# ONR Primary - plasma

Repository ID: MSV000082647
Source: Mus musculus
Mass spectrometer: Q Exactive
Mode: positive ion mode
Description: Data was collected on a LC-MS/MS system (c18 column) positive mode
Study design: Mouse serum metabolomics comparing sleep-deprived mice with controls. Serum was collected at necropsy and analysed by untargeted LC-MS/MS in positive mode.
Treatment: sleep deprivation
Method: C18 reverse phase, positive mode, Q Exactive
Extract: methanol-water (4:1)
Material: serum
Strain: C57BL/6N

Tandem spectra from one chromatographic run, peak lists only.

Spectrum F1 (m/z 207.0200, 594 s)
# m/z,rel_int
115.9640,1000
116.9725,42
133.9745,200
156.9906,210
165.9910,70
184.0014,88
207.0177,51

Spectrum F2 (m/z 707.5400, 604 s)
# m/z,rel_int
59.0496,1000
117.0908,114
337.3631,68
707.5438,341

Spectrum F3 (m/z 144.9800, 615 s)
# m/z,rel_int
62.9294,219
103.9555,166
121.9661,1000
144.9821,206

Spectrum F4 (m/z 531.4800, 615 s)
# m/z,rel_int
115.9639,224
120.0134,57
156.9907,47
277.2417,48
309.9592,47
330.9509,55
531.4858,1000

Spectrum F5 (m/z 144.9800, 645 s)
# m/z,rel_int
62.9294,209
103.9555,159
121.9661,1000
144.9821,201

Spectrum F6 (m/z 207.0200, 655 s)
# m/z,rel_int
115.9641,1000
116.9725,46
133.9746,202
156.9907,223
165.9908,69
184.0015,92
207.0176,54

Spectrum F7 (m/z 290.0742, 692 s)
# m/z,rel_int
78.9935,52
99.0700,60
115.9641,81
125.9976,93
144.9823,72
150.9931,65
151.1232,61
157.0545,58
163.0173,86
265.0425,119
267.0581,1000
290.0732,531

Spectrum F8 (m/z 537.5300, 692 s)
# m/z,rel_int
115.9641,43
117.9599,41
281.2945,311
282.2788,1000
283.2824,51
299.3055,217

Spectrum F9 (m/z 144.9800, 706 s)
# m/z,rel_int
62.9294,277
103.9555,285
121.9661,1000
144.9821,133

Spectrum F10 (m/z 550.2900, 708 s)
# m/z,rel_int
90.9766,1000
120.9658,41
158.9641,584
226.9511,443
